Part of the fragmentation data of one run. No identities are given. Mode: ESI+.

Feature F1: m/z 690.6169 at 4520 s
438.1445 / 43
356.3894 / 72
184.0736 / 100
137.1319 / 57
133.0856 / 45
121.1021 / 53
111.1174 / 56
109.1009 / 90
97.1011 / 66
95.0860 / 65

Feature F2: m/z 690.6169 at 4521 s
673.7601 / 96
672.6632 / 100
655.5572 / 17
654.7111 / 13
632.6637 / 12
630.6857 / 16
575.7288 / 9
549.5344 / 11
536.7579 / 7
434.3460 / 13

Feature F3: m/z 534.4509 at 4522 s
518.3463 / 75
472.5287 / 80
442.2768 / 62
411.9391 / 76
379.0634 / 69
289.9872 / 69
123.1174 / 100
102.1278 / 90
95.0848 / 82

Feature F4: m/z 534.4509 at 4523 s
518.3106 / 10
517.3782 / 37
516.5261 / 100
515.5879 / 6
506.6160 / 6
498.6077 / 7
476.3877 / 12
475.3217 / 9
474.4052 / 18
447.2444 / 9

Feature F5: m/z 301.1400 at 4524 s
301.1408 / 100
282.3148 / 2
277.8258 / 1
245.0792 / 1
240.2327 / 1

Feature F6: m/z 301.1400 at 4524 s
284.2695 / 36
283.3209 / 100
273.2361 / 11
265.3066 / 13
259.2474 / 11
255.3152 / 18
243.0009 / 16
241.2567 / 23
240.2763 / 20
191.2231 / 10

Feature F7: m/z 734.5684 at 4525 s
717.8345 / 14
716.8330 / 12
715.8654 / 3
676.6064 / 1
674.7878 / 2
646.9561 / 1
604.7322 / 2
478.5346 / 1
185.2321 / 2
184.0917 / 100

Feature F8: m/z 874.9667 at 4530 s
857.9849 / 100
856.9952 / 16
839.9531 / 10
689.9419 / 5
603.7373 / 16
601.6528 / 88
577.6565 / 54
576.7112 / 5
575.6465 / 69
573.7490 / 5

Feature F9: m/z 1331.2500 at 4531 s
1314.4462 / 100
1313.5815 / 14
1312.6600 / 5
1232.3300 / 6
1158.3888 / 5
954.2072 / 4
817.9999 / 7
666.8384 / 8
665.9479 / 8
483.7168 / 5

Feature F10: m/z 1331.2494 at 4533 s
1316.3634 / 100
1315.0326 / 6
1234.3925 / 5
1160.4006 / 4
1092.2753 / 4
986.1587 / 4
805.0391 / 4
701.8500 / 4
517.8630 / 4
476.7292 / 4

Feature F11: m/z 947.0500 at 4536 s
930.0576 / 100
929.1365 / 33
911.6592 / 6
649.6470 / 5
647.6863 / 4
625.6337 / 17
624.6661 / 4
603.7625 / 3
601.6207 / 14
599.5974 / 4

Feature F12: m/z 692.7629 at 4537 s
675.8896 / 88
674.8735 / 100
538.7131 / 21
454.6655 / 13
370.4551 / 16

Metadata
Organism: Mus musculus; MERS coronavirus
Acquired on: LTQ Orbitrap Velos
Sample: method: lipidomics LC-MS/MS positive mode, LTQ Orbitrap Velos, HSS T3; treatment: icMERS-CoV MA1 infection, 5x10^6 pfu; material: lung; dose: 5x10^6 pfu; time: day 7; strain: C57BL/6J-hDPP4
Title: Mouse lung lipidome response to an icMERS coronavirus MM001
Repository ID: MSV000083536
